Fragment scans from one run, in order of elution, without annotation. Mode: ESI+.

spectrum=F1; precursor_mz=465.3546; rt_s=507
# m/z | INTENSITY
102.0890 | 19
123.1160 | 10
128.1143 | 10
136.1221 | 11
155.0834 | 9
167.1629 | 11
182.1686 | 10
195.0915 | 10
227.0177 | 9
279.1568 | 12
289.2672 | 13
307.7285 | 9
311.2982 | 60
312.2047 | 9
312.3032 | 16
317.2122 | 10
353.2704 | 9
368.3535 | 100
368.4021 | 11
369.3516 | 9
394.3854 | 11
465.3553 | 88
END

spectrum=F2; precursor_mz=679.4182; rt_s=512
# m/z | INTENSITY
138.1285 | 5
184.0771 | 6
219.1830 | 5
242.2894 | 5
264.2554 | 5
270.1759 | 5
321.1040 | 6
321.2386 | 8
324.1890 | 5
325.2095 | 20
340.2240 | 5
349.2703 | 7
353.2664 | 18
379.2812 | 15
380.2816 | 6
381.2863 | 7
393.2604 | 5
472.2313 | 5
530.3646 | 5
537.3689 | 5
677.4039 | 6
679.4170 | 100
END

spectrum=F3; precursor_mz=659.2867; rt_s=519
# m/z | INTENSITY
87.0424 | 9
170.1962 | 8
185.1317 | 8
227.1282 | 9
237.0762 | 11
245.9982 | 10
311.9199 | 10
313.2801 | 10
318.0976 | 10
327.2278 | 10
337.1986 | 10
377.2256 | 10
379.2823 | 10
382.3508 | 8
394.2073 | 9
529.1660 | 11
573.8942 | 9
583.2471 | 12
630.5488 | 10
637.3456 | 11
639.2993 | 8
659.2862 | 100
END

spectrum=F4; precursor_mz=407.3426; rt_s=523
# m/z | INTENSITY
98.9805 | 7
124.9981 | 8
142.9835 | 11
182.0830 | 29
183.2220 | 9
184.0716 | 22
196.1035 | 7
197.0958 | 10
207.0618 | 9
223.0368 | 7
237.1379 | 10
264.2711 | 20
282.0373 | 11
288.1088 | 10
288.2877 | 11
302.1400 | 7
330.3246 | 6
356.9697 | 7
365.1967 | 7
383.2071 | 6
387.0183 | 13
407.3438 | 100
END

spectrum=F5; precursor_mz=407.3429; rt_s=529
# m/z | INTENSITY
80.9473 | 5
109.1057 | 6
120.0795 | 8
134.1070 | 6
134.8770 | 6
149.1332 | 7
167.0444 | 6
170.0225 | 7
170.9933 | 6
184.0741 | 20
203.0620 | 5
207.0700 | 5
239.1806 | 5
264.2717 | 8
265.2690 | 14
327.3323 | 6
333.2496 | 6
370.3692 | 6
378.4117 | 5
391.2330 | 5
405.3323 | 15
407.3404 | 100
END

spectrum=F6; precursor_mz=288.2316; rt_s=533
# m/z | INTENSITY
113.0590 | 12
133.0514 | 14
135.0778 | 13
147.0650 | 12
148.0717 | 16
174.0929 | 12
175.0617 | 51
176.0666 | 13
186.0514 | 24
188.0817 | 15
230.1553 | 14
232.1680 | 14
235.7739 | 16
244.1338 | 12
245.1723 | 12
258.1869 | 23
259.1842 | 13
272.2005 | 18
273.2040 | 19
274.2108 | 20
286.1770 | 23
288.2288 | 100
END

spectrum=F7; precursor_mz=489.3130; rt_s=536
# m/z | INTENSITY
103.0520 | 10
125.0590 | 9
145.0515 | 9
152.0752 | 9
185.0099 | 9
191.1051 | 9
195.0995 | 10
213.1131 | 12
267.0388 | 9
277.1605 | 9
314.9781 | 10
323.0900 | 12
325.2170 | 10
340.3083 | 11
353.2753 | 11
363.1647 | 14
389.1674 | 9
443.3220 | 10
454.3430 | 10
456.3324 | 11
472.3652 | 10
489.3114 | 100
END

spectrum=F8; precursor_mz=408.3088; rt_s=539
# m/z | INTENSITY
86.0954 | 37
94.0254 | 37
108.0397 | 63
109.1057 | 37
113.9614 | 37
136.0733 | 99
141.0526 | 37
150.0827 | 35
178.1218 | 35
179.1279 | 41
182.0835 | 66
184.0724 | 37
195.0958 | 48
221.1778 | 41
236.1467 | 39
250.1759 | 100
251.1537 | 46
258.1546 | 38
261.1143 | 38
267.1686 | 41
283.2646 | 40
361.2296 | 47
END

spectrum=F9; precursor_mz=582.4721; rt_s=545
# m/z | INTENSITY
102.0897 | 23
104.1107 | 18
123.1141 | 31
133.0983 | 14
139.0693 | 15
140.0653 | 15
184.0707 | 49
211.0912 | 14
311.2951 | 19
368.3099 | 14
368.3524 | 100
369.3532 | 28
393.2368 | 14
400.1774 | 14
401.3235 | 15
518.2209 | 15
558.0008 | 15
566.4891 | 16
579.3819 | 17
580.3826 | 17
580.4367 | 28
582.4737 | 24
END

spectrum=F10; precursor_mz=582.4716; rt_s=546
# m/z | INTENSITY
85.0270 | 14
95.0838 | 16
102.0908 | 22
104.1023 | 14
123.1143 | 22
124.0850 | 15
184.0727 | 34
267.1263 | 12
311.2909 | 53
312.3045 | 18
355.3334 | 13
366.1958 | 13
368.3531 | 100
369.1346 | 12
369.3601 | 35
370.3491 | 21
381.2903 | 15
394.3724 | 17
435.2727 | 13
522.3018 | 13
557.9955 | 13
582.4678 | 29
END

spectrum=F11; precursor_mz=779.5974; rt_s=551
# m/z | INTENSITY
99.0792 | 6
112.1183 | 6
184.0714 | 18
223.9813 | 5
284.1805 | 6
324.2711 | 7
363.2835 | 5
381.2939 | 24
382.3038 | 8
403.2050 | 5
421.2922 | 100
422.2961 | 39
423.2982 | 12
460.2642 | 5
577.5231 | 5
578.5268 | 6
592.3547 | 6
597.4954 | 9
598.4985 | 5
599.5084 | 8
721.4700 | 9
723.4995 | 7
END

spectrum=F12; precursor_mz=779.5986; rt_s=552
# m/z | INTENSITY
146.9794 | 22
184.0699 | 22
197.9621 | 10
197.9921 | 7
249.2574 | 6
264.2617 | 5
283.0757 | 5
346.3302 | 5
367.1889 | 5
381.2996 | 25
382.3077 | 11
421.2910 | 100
422.2947 | 18
422.7762 | 6
423.3026 | 7
424.3609 | 5
427.3171 | 6
597.4885 | 6
598.4821 | 6
599.4924 | 7
679.3522 | 6
721.4768 | 10
END

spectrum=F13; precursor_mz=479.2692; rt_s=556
# m/z | INTENSITY
142.0648 | 9
146.9999 | 9
151.1476 | 4
162.1377 | 5
189.1642 | 6
190.1254 | 9
202.9543 | 6
242.8436 | 6
255.2054 | 7
291.0785 | 8
309.1804 | 6
347.1342 | 6
360.0289 | 5
394.3492 | 8
402.3795 | 7
408.3307 | 5
414.3419 | 5
425.1710 | 8
427.3831 | 5
449.3358 | 5
477.3467 | 5
479.2689 | 100
END

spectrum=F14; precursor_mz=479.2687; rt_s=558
# m/z | INTENSITY
101.0198 | 9
119.0830 | 9
123.0528 | 13
139.0714 | 10
149.0213 | 10
170.0767 | 11
175.0117 | 10
199.0563 | 9
207.2099 | 8
245.0321 | 9
263.0962 | 9
287.1942 | 11
289.2156 | 8
324.6827 | 8
362.3784 | 12
368.2522 | 10
390.9808 | 9
436.2720 | 10
441.2771 | 14
477.3461 | 11
477.4417 | 10
479.2694 | 100
END

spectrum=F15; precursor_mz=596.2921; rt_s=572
# m/z | INTENSITY
116.0098 | 10
133.0822 | 9
138.0163 | 9
237.1159 | 8
253.0189 | 8
266.2043 | 8
309.1314 | 8
310.3085 | 34
310.3699 | 11
327.3355 | 13
328.3447 | 11
339.3218 | 8
397.3807 | 10
414.3217 | 8
454.3599 | 8
462.4934 | 10
497.2790 | 25
546.2482 | 9
546.3016 | 11
593.4151 | 9
594.3840 | 9
596.2917 | 100
END

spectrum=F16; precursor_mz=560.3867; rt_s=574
# m/z | INTENSITY
227.1194 | 13
237.1313 | 19
253.1075 | 13
268.1670 | 17
281.2928 | 12
283.1328 | 12
291.0861 | 16
292.0865 | 13
312.3238 | 14
347.1393 | 42
364.2808 | 13
403.2059 | 100
404.2132 | 22
404.2415 | 14
438.3055 | 13
459.2739 | 33
460.2683 | 21
462.2713 | 16
515.2206 | 14
515.3305 | 53
515.4102 | 23
557.5823 | 14
END

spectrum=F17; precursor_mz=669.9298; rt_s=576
# m/z | INTENSITY
87.0425 | 100
89.0569 | 27
115.0773 | 27
151.1085 | 26
200.1198 | 25
203.1258 | 73
229.1398 | 28
233.1716 | 32
261.1662 | 38
264.2749 | 23
285.1366 | 26
295.1453 | 25
315.2358 | 21
319.2011 | 40
342.7809 | 23
367.2769 | 22
399.2435 | 23
458.2714 | 21
463.4003 | 22
618.6503 | 29
632.6419 | 25
669.9335 | 42
END

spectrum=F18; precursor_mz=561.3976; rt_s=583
# m/z | INTENSITY
107.0803 | 46
121.0983 | 47
137.9954 | 43
148.1081 | 47
153.0943 | 51
166.0820 | 44
178.1183 | 50
190.1218 | 86
216.0998 | 63
218.1238 | 45
234.1151 | 51
236.1322 | 76
276.1241 | 63
303.1493 | 55
305.1858 | 46
388.2438 | 98
389.2507 | 65
446.3492 | 52
500.3727 | 76
559.3828 | 89
559.5082 | 62
561.3990 | 100
END

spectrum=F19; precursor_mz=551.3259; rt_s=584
# m/z | INTENSITY
89.0598 | 5
95.0857 | 4
133.0226 | 4
137.0535 | 4
190.1281 | 4
190.9101 | 5
216.0647 | 4
223.1314 | 4
225.0424 | 4
252.1343 | 5
254.1300 | 7
266.2789 | 4
282.2770 | 4
296.3246 | 4
297.3384 | 4
313.9030 | 4
322.3483 | 4
337.2203 | 4
385.3768 | 4
411.3784 | 7
463.2846 | 4
551.3238 | 100
END

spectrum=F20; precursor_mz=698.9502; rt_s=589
# m/z | INTENSITY
87.0421 | 47
89.0456 | 32
101.0930 | 27
117.0885 | 42
145.0833 | 43
200.1183 | 91
203.1259 | 37
204.1425 | 30
229.1381 | 55
258.1642 | 33
260.1624 | 27
261.1700 | 50
287.6859 | 36
291.2477 | 28
316.2115 | 26
387.2327 | 26
413.2560 | 31
556.3949 | 32
566.3041 | 29
696.4557 | 45
696.5126 | 34
698.9461 | 100
END

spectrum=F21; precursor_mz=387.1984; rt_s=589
# m/z | INTENSITY
109.0496 | 11
112.0446 | 12
121.1019 | 26
123.1149 | 11
127.0744 | 15
131.0899 | 12
149.0224 | 100
151.1450 | 11
159.1118 | 11
184.8881 | 14
213.1669 | 12
215.1801 | 12
230.9366 | 10
241.1921 | 12
275.2376 | 10
283.1593 | 22
324.3299 | 12
325.3316 | 12
341.1884 | 11
342.2002 | 11
385.2604 | 22
387.1970 | 20
END

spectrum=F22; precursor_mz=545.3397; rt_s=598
# m/z | INTENSITY
147.1142 | 10
251.0466 | 11
265.0619 | 29
270.8495 | 10
292.1375 | 11
307.1102 | 44
308.1098 | 17
321.1251 | 28
322.1230 | 14
323.1555 | 11
363.1720 | 69
364.1721 | 18
377.1878 | 100
378.1940 | 23
419.2314 | 14
429.2633 | 16
433.2520 | 37
434.2507 | 16
459.3652 | 10
489.3061 | 18
490.3242 | 11
509.2773 | 11
END

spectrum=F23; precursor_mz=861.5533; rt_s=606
# m/z | INTENSITY
149.0660 | 14
159.0868 | 13
259.1732 | 14
268.0025 | 13
283.9997 | 16
287.1709 | 13
383.0660 | 13
405.3635 | 13
415.1767 | 100
416.1735 | 15
471.2370 | 77
472.2418 | 33
527.3015 | 81
528.3036 | 32
563.2231 | 30
564.2316 | 15
581.2363 | 26
583.3621 | 22
619.2835 | 22
637.3042 | 32
676.6299 | 15
732.4159 | 14
END

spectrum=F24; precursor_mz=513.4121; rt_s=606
# m/z | INTENSITY
121.0916 | 11
130.0428 | 11
137.0954 | 11
147.1178 | 10
157.1172 | 10
174.8699 | 10
179.1437 | 9
205.0952 | 10
227.1970 | 10
256.2628 | 19
257.2730 | 11
283.2609 | 18
307.7942 | 9
312.2990 | 9
315.1051 | 11
315.1898 | 9
324.2856 | 11
446.3531 | 9
469.3456 | 8
471.3201 | 8
473.4069 | 10
513.4085 | 100
END

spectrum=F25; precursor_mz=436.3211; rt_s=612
# m/z | INTENSITY
95.0853 | 5
155.0485 | 5
161.0965 | 5
165.9875 | 4
179.1358 | 4
183.0709 | 7
196.9866 | 5
204.0773 | 4
222.0815 | 5
225.0210 | 5
229.0026 | 6
303.2045 | 4
305.0453 | 4
378.2261 | 5
380.2561 | 10
382.2768 | 5
390.3959 | 6
393.3038 | 4
411.2358 | 5
422.3842 | 5
434.4100 | 4
436.3201 | 100
END

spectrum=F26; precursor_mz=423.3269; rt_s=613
# m/z | INTENSITY
109.0954 | 5
128.1030 | 5
130.1156 | 5
131.0856 | 5
135.1104 | 6
136.0826 | 6
149.0217 | 6
150.0256 | 5
156.1016 | 6
163.1266 | 5
173.0950 | 5
200.9065 | 5
257.0987 | 5
275.9938 | 6
326.0891 | 6
338.2180 | 5
342.3875 | 5
350.2075 | 5
407.2952 | 5
421.2334 | 5
421.3570 | 5
423.3240 | 100
END

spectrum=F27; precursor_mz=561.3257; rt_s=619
# m/z | INTENSITY
65.0830 | 8
183.1410 | 8
233.9160 | 8
259.8342 | 8
281.2965 | 16
282.2778 | 100
285.1267 | 8
299.3085 | 45
309.3224 | 14
310.3109 | 91
315.9705 | 8
327.3345 | 23
334.3248 | 8
363.1724 | 11
417.2360 | 8
433.2348 | 8
475.2962 | 12
515.3136 | 9
527.3661 | 9
559.3800 | 21
559.5187 | 37
561.3250 | 30
END

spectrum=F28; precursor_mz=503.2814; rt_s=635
# m/z | INTENSITY
83.0824 | 12
98.0550 | 10
123.1192 | 14
124.0850 | 13
189.1646 | 14
191.1794 | 10
193.1552 | 16
195.1773 | 10
276.0432 | 12
321.0364 | 9
361.2975 | 14
381.2903 | 16
415.2246 | 9
433.3381 | 10
443.3891 | 12
446.9962 | 9
457.2767 | 16
458.3476 | 14
460.2860 | 9
501.3386 | 11
501.3881 | 15
503.2813 | 100
END

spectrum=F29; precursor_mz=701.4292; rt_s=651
# m/z | INTENSITY
93.0648 | 6
95.0798 | 8
125.1012 | 8
145.0874 | 6
203.1238 | 12
250.1810 | 7
252.2697 | 7
255.2307 | 7
264.2674 | 20
265.2684 | 6
282.2816 | 7
313.1848 | 6
471.3848 | 6
485.3056 | 7
562.5121 | 7
563.5061 | 13
579.6511 | 7
605.5467 | 18
682.5532 | 8
698.4455 | 12
699.7252 | 7
701.4292 | 100
END

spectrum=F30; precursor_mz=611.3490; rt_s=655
# m/z | INTENSITY
87.0442 | 14
196.0614 | 15
228.1328 | 12
239.1497 | 11
263.1991 | 35
282.2828 | 23
311.3092 | 14
312.1761 | 11
313.1786 | 100
314.1783 | 45
315.1826 | 12
325.3246 | 12
336.9356 | 13
376.3572 | 11
384.2459 | 13
497.2636 | 12
553.3882 | 61
554.3917 | 31
555.3914 | 29
556.4163 | 19
607.4971 | 13
609.3377 | 49
END

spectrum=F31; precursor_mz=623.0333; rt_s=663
# m/z | INTENSITY
123.0422 | 23
164.1133 | 20
169.0960 | 20
224.9766 | 20
264.2694 | 27
265.2747 | 21
269.9379 | 32
277.2106 | 22
283.2771 | 21
313.1870 | 26
393.9712 | 56
455.9897 | 37
475.9935 | 29
477.9905 | 59
540.0051 | 79
541.0121 | 35
619.3514 | 31
620.3671 | 42
620.3751 | 41
621.3652 | 21
621.4124 | 23
623.0298 | 100
END

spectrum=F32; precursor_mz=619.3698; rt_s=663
# m/z | INTENSITY
101.0560 | 16
106.0482 | 19
245.9298 | 15
264.0070 | 15
264.2658 | 16
313.1746 | 24
354.9415 | 18
363.1745 | 16
393.9772 | 19
410.7612 | 17
415.9799 | 14
455.9879 | 21
473.3040 | 15
475.9909 | 35
477.9874 | 41
496.0063 | 20
540.0106 | 62
541.0221 | 15
557.9117 | 17
568.8296 | 14
573.3658 | 17
619.3698 | 100
END

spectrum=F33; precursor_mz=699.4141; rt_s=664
# m/z | INTENSITY
87.0404 | 15
162.8446 | 14
191.1902 | 13
203.1213 | 14
219.1848 | 15
233.1805 | 17
247.1779 | 14
248.0193 | 13
264.2610 | 14
311.2249 | 13
324.1960 | 15
336.8188 | 13
337.2713 | 15
400.8535 | 15
491.4866 | 15
566.3118 | 15
589.2989 | 14
605.5435 | 13
623.3834 | 23
645.3793 | 15
681.4368 | 13
699.4118 | 100
END

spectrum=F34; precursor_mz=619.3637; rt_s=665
# m/z | INTENSITY
97.1005 | 25
135.1124 | 23
169.0956 | 23
203.9578 | 24
227.9344 | 25
242.1004 | 25
264.2726 | 34
289.9453 | 22
290.9389 | 24
313.1811 | 31
362.3065 | 22
394.0005 | 42
413.9806 | 24
477.9964 | 40
478.9762 | 22
499.4419 | 20
540.0041 | 74
541.0056 | 33
558.0148 | 23
559.5124 | 27
576.9927 | 29
619.3657 | 100
END

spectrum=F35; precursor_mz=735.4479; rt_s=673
# m/z | INTENSITY
80.9436 | 16
99.1148 | 13
107.0843 | 13
109.0994 | 11
135.1240 | 13
174.1240 | 14
184.0720 | 100
192.1810 | 13
287.1842 | 14
306.1292 | 12
365.3323 | 13
497.2807 | 24
515.2832 | 11
529.1379 | 11
530.3870 | 12
591.5364 | 14
593.5162 | 11
633.5969 | 14
690.4511 | 13
697.4708 | 13
733.5781 | 25
735.4485 | 63
END

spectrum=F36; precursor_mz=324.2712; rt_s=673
# m/z | INTENSITY
95.0701 | 8
99.0112 | 24
100.0133 | 8
112.0214 | 22
113.0231 | 7
136.0870 | 8
138.0910 | 13
146.0227 | 15
182.1064 | 8
183.1057 | 8
186.2231 | 14
190.0402 | 11
199.0648 | 9
201.0470 | 10
226.2540 | 9
249.8544 | 8
251.1250 | 9
282.1466 | 11
297.0880 | 6
297.8456 | 7
324.2707 | 100
END

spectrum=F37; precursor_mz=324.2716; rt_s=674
# m/z | INTENSITY
90.9731 | 11
99.0120 | 7
100.0214 | 9
101.0219 | 11
101.9732 | 9
112.0232 | 21
154.0723 | 7
159.0719 | 10
182.1015 | 10
186.2205 | 9
190.0333 | 10
196.1115 | 10
224.1422 | 9
229.1519 | 13
279.1564 | 6
308.2130 | 9
324.2706 | 100
END

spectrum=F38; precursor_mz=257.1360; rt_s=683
# m/z | INTENSITY
93.0515 | 10
117.0527 | 9
118.0679 | 14
120.1180 | 10
120.1572 | 9
130.0723 | 7
146.0599 | 35
147.0674 | 23
157.0923 | 8
158.0655 | 10
162.0567 | 13
172.0919 | 10
174.0585 | 20
175.0617 | 100
176.0733 | 10
186.0522 | 29
188.0711 | 34
189.0753 | 14
189.0988 | 9
202.0829 | 10
212.1003 | 8
235.0999 | 9
END

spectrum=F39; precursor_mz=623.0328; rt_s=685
# m/z | INTENSITY
101.9912 | 29
123.9964 | 29
264.2690 | 56
277.2152 | 35
289.9455 | 32
290.9256 | 49
353.9518 | 45
372.9481 | 50
393.9678 | 57
413.9761 | 43
414.2770 | 30
473.4587 | 42
477.9879 | 39
478.9810 | 35
479.1028 | 41
540.0063 | 100
546.5035 | 30
558.0157 | 42
619.3644 | 39
620.3674 | 52
621.3624 | 44
623.0302 | 99
END

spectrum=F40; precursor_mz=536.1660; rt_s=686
# m/z | INTENSITY
149.0452 | 32
167.0540 | 21
256.2640 | 26
262.2536 | 45
281.0510 | 51
281.2932 | 26
282.0461 | 20
282.2789 | 30
297.0799 | 37
299.0606 | 100
299.3069 | 53
300.0558 | 31
301.0610 | 40
341.0145 | 26
344.9734 | 23
346.9793 | 22
359.0294 | 29
415.0390 | 74
416.0408 | 39
489.8025 | 23
503.1075 | 24
518.4944 | 43
END

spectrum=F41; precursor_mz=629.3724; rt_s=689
# m/z | INTENSITY
99.0436 | 5
193.0833 | 5
233.1745 | 5
233.2352 | 5
247.1592 | 5
250.9709 | 5
277.2234 | 5
317.2099 | 12
334.2555 | 4
347.1744 | 5
349.1440 | 5
409.1506 | 5
456.7954 | 4
490.2008 | 4
496.2667 | 5
497.2687 | 10
545.0084 | 4
558.4744 | 5
593.0132 | 4
613.6172 | 4
627.6915 | 4
629.3729 | 100
END

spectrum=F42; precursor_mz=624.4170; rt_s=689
# m/z | INTENSITY
125.9899 | 6
189.1617 | 5
236.2443 | 7
264.2625 | 5
265.2775 | 5
287.9463 | 6
393.9697 | 5
414.9720 | 5
456.0015 | 7
494.0108 | 6
495.0453 | 5
495.2659 | 22
496.2632 | 10
538.0327 | 6
540.0040 | 23
541.0074 | 7
551.3281 | 19
552.3321 | 14
558.0258 | 12
621.3496 | 8
621.4297 | 8
622.0308 | 100
END

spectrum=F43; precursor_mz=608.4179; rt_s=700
# m/z | INTENSITY
127.1125 | 13
165.0590 | 9
242.1501 | 14
269.3040 | 8
278.3000 | 8
281.2959 | 12
282.2736 | 13
283.1995 | 8
335.1863 | 10
342.2066 | 9
350.7204 | 11
351.1933 | 14
355.0633 | 9
382.9687 | 12
383.1437 | 16
554.0716 | 12
603.4076 | 9
605.4794 | 12
605.5881 | 8
606.3997 | 14
606.4998 | 13
608.4171 | 100
END

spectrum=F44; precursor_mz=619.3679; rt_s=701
# m/z | INTENSITY
87.0404 | 14
99.0772 | 20
242.8435 | 13
284.2643 | 13
316.6949 | 13
380.9604 | 14
384.2808 | 18
393.9346 | 13
393.9718 | 13
394.9768 | 19
413.9677 | 13
414.9771 | 12
449.7233 | 13
475.9985 | 13
477.9881 | 22
478.5589 | 12
519.9901 | 13
540.0060 | 34
558.0120 | 20
568.3116 | 13
608.4116 | 20
619.3633 | 100
END

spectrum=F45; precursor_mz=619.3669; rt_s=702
# m/z | INTENSITY
118.0962 | 37
144.1458 | 30
264.2687 | 58
265.2682 | 34
331.9558 | 31
351.9657 | 32
361.3055 | 30
423.3618 | 31
429.2845 | 29
455.2424 | 38
455.9897 | 30
458.1822 | 32
486.3406 | 40
540.0022 | 66
541.0059 | 33
563.3291 | 30
572.9189 | 33
573.3538 | 88
574.5854 | 30
617.4291 | 55
617.6341 | 33
619.3657 | 100
END

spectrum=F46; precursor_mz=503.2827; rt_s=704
# m/z | INTENSITY
119.0832 | 15
167.8882 | 18
193.0806 | 10
200.9542 | 13
203.0364 | 12
215.1015 | 10
231.0576 | 13
241.0965 | 12
312.2780 | 11
400.2410 | 11
437.1890 | 13
437.4027 | 13
443.4518 | 11
447.3184 | 11
457.2729 | 18
458.2790 | 15
462.3865 | 14
465.4221 | 13
466.1772 | 10
474.3763 | 13
500.5189 | 12
503.2792 | 100
END

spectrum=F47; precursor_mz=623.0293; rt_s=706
# m/z | INTENSITY
101.0738 | 18
185.1126 | 16
229.9499 | 18
290.0278 | 16
313.2728 | 19
316.9391 | 17
351.9688 | 21
365.2262 | 16
393.9713 | 29
394.9493 | 16
413.9834 | 16
455.9950 | 17
458.3090 | 16
477.9893 | 36
526.3298 | 16
539.9983 | 100
558.0145 | 28
619.3638 | 19
620.3657 | 51
621.0057 | 18
621.3746 | 18
623.0330 | 96
END

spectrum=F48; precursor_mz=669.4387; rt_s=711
# m/z | INTENSITY
162.9030 | 10
178.8937 | 10
193.0888 | 9
203.1330 | 11
211.1373 | 11
235.2096 | 10
251.1189 | 10
264.2722 | 10
265.2839 | 10
309.3026 | 12
455.2162 | 10
475.4202 | 10
485.3670 | 10
505.3997 | 11
586.4383 | 22
593.3859 | 11
599.6197 | 11
648.6158 | 10
666.4944 | 12
666.5717 | 12
667.4755 | 10
669.4417 | 100
END

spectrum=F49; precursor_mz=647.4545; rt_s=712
# m/z | INTENSITY
235.1303 | 10
262.2523 | 11
264.2664 | 15
265.2734 | 10
299.1473 | 11
302.3154 | 11
403.2492 | 10
452.7847 | 10
479.2636 | 11
513.3538 | 9
535.3319 | 27
536.3392 | 10
561.2396 | 10
576.4967 | 13
577.4896 | 16
578.5267 | 12
591.3956 | 17
592.3984 | 16
601.4852 | 10
608.4167 | 100
609.4281 | 13
644.4809 | 11
END

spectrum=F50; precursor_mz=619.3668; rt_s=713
# m/z | INTENSITY
95.0837 | 16
173.1158 | 17
197.0675 | 15
264.2673 | 17
284.1640 | 15
303.3777 | 16
413.9818 | 15
435.2477 | 18
446.3785 | 18
475.6761 | 19
475.9869 | 23
477.9955 | 36
478.0406 | 17
509.2793 | 24
509.3536 | 15
540.0087 | 35
573.3620 | 35
574.3655 | 15
576.5543 | 21
616.5735 | 24
617.4712 | 26
619.3658 | 100
END

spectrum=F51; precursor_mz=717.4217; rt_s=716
# m/z | INTENSITY
151.1106 | 14
151.1692 | 10
184.0644 | 11
193.1720 | 11
239.2397 | 10
265.2623 | 16
266.9827 | 12
315.2845 | 13
332.6503 | 13
393.7999 | 11
419.2475 | 12
435.2799 | 11
441.2114 | 11
442.2084 | 12
477.3023 | 18
497.2778 | 100
498.2072 | 10
498.2732 | 47
515.2600 | 12
577.5161 | 17
578.5154 | 11
689.4661 | 11
END

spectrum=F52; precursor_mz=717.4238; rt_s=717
# m/z | INTENSITY
130.1561 | 12
164.0110 | 12
233.2260 | 14
237.2137 | 12
266.2527 | 15
269.1539 | 15
290.2444 | 16
294.2813 | 13
386.8921 | 12
417.2397 | 13
430.9201 | 14
441.2139 | 25
442.2257 | 13
464.2346 | 13
495.2262 | 14
497.2784 | 100
498.2824 | 50
545.9968 | 13
577.5014 | 13
578.5356 | 23
608.4185 | 16
717.4171 | 47
END

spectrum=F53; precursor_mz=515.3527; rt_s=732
# m/z | INTENSITY
130.0995 | 14
188.8719 | 15
211.1661 | 19
226.8854 | 15
226.9482 | 18
231.0574 | 16
231.2448 | 21
243.8420 | 17
256.2643 | 18
265.9480 | 14
274.7959 | 15
283.2623 | 15
286.9855 | 13
290.7865 | 17
316.0619 | 22
330.8079 | 14
426.7883 | 17
469.3096 | 32
506.5486 | 16
512.5125 | 14
513.4619 | 14
515.3498 | 100
END

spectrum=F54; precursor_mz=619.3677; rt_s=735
# m/z | INTENSITY
104.9700 | 29
251.9704 | 31
264.2618 | 31
282.2807 | 29
290.9294 | 36
290.9565 | 27
330.9929 | 29
359.3318 | 34
370.9818 | 35
393.9707 | 77
413.9783 | 30
416.9604 | 26
455.9720 | 33
490.3069 | 31
540.0117 | 87
558.0144 | 35
559.5277 | 29
573.3604 | 54
597.4611 | 31
600.7210 | 28
617.4302 | 33
619.3677 | 100
END

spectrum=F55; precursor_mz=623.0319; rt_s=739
# m/z | INTENSITY
127.9929 | 44
153.1560 | 45
204.9636 | 41
212.0978 | 47
222.9685 | 58
265.2845 | 41
320.1221 | 41
351.9657 | 45
353.9525 | 36
411.9933 | 43
413.9805 | 57
455.9893 | 48
457.9780 | 52
475.9904 | 45
476.9915 | 38
477.9971 | 68
511.2628 | 85
540.0062 | 100
558.1183 | 46
619.3755 | 97
620.3760 | 41
623.0318 | 84
END

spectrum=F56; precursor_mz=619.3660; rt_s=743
# m/z | INTENSITY
158.9678 | 14
176.1340 | 11
206.9641 | 15
256.1208 | 11
288.9253 | 15
319.1122 | 12
331.9516 | 14
333.0064 | 11
372.9520 | 13
401.7178 | 12
457.9857 | 12
477.9821 | 51
485.6518 | 12
517.5106 | 16
540.0067 | 15
558.0219 | 23
559.5224 | 11
560.4915 | 13
602.3439 | 14
616.5407 | 12
617.3998 | 12
619.3608 | 100
END

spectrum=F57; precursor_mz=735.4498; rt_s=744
# m/z | INTENSITY
97.0986 | 10
117.0903 | 14
132.9835 | 14
184.0700 | 18
227.9526 | 11
320.3277 | 10
384.9591 | 9
400.7340 | 11
423.0378 | 15
430.1613 | 8
496.3417 | 8
515.9694 | 10
531.2756 | 12
569.3120 | 9
591.3928 | 12
620.5152 | 12
621.5109 | 14
675.5959 | 16
689.4435 | 12
728.2363 | 10
733.4466 | 13
735.4523 | 100
END

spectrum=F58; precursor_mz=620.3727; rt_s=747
# m/z | INTENSITY
115.0740 | 39
154.0922 | 41
202.1453 | 44
289.1588 | 43
343.3260 | 50
351.9639 | 46
415.9705 | 61
420.1080 | 50
455.9863 | 52
477.9814 | 45
497.1709 | 49
540.0083 | 80
541.0016 | 41
558.0090 | 56
560.5028 | 91
561.4995 | 75
574.3688 | 45
579.4221 | 40
617.3955 | 43
617.9142 | 47
618.6107 | 57
620.3751 | 100
END

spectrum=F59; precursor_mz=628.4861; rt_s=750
# m/z | INTENSITY
137.1300 | 12
157.1219 | 13
226.9569 | 9
238.9740 | 11
312.7486 | 10
314.9845 | 13
332.9513 | 9
333.1871 | 11
337.0189 | 13
369.1909 | 12
410.0186 | 13
433.8171 | 10
441.2266 | 11
526.4108 | 13
560.4966 | 100
560.5729 | 10
561.5001 | 66
562.5192 | 18
563.2986 | 13
563.3883 | 12
563.5317 | 13
575.1838 | 10
END

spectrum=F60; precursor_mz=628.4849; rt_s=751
# m/z | INTENSITY
87.0383 | 5
90.9709 | 7
157.1267 | 5
174.9798 | 5
208.1319 | 7
215.1561 | 4
342.8605 | 5
346.2700 | 7
392.8965 | 5
409.3784 | 6
458.3586 | 5
525.3162 | 7
557.1016 | 5
559.7557 | 5
560.4989 | 100
560.5931 | 10
561.5034 | 38
561.9683 | 5
562.5148 | 15
568.2864 | 6
625.2861 | 5
625.6193 | 5
END

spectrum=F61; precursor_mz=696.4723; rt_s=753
# m/z | INTENSITY
154.0791 | 9
175.1401 | 9
200.1201 | 8
218.9280 | 10
231.0596 | 10
252.2659 | 7
261.1709 | 7
278.1432 | 7
297.2720 | 8
301.1645 | 8
311.2904 | 10
318.3586 | 7
387.2310 | 8
479.3795 | 7
509.4636 | 7
560.5016 | 100
561.5038 | 42
561.5957 | 7
573.3535 | 9
599.4860 | 7
669.9169 | 7
693.3805 | 7
END

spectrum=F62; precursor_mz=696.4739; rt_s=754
# m/z | INTENSITY
87.0422 | 24
110.1024 | 11
158.1252 | 11
191.0333 | 11
212.1028 | 11
283.2593 | 12
289.2526 | 10
304.2606 | 10
312.7272 | 15
319.2076 | 10
415.2115 | 12
436.9613 | 12
541.1855 | 12
555.7567 | 10
559.4838 | 12
560.4152 | 11
560.4986 | 100
561.5048 | 50
562.5019 | 12
583.4517 | 12
653.3875 | 11
655.0145 | 10
END

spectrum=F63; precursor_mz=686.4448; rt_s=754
# m/z | INTENSITY
87.0496 | 10
125.1366 | 10
133.0843 | 9
139.9918 | 14
157.1194 | 11
188.0639 | 10
221.1370 | 9
223.0478 | 9
242.2890 | 12
297.2007 | 11
299.0542 | 12
299.2914 | 11
302.2044 | 9
342.3165 | 9
493.1752 | 12
560.5006 | 100
561.5070 | 42
562.5161 | 12
597.6198 | 10
683.4268 | 10
684.4393 | 11
686.4509 | 17
END

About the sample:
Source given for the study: Homo sapiens
Mass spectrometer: maXis
Preparation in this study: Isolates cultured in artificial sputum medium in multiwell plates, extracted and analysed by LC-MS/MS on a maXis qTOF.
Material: culture
Medium: artificial sputum medium
Data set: CF Strains ASM Media
MassIVE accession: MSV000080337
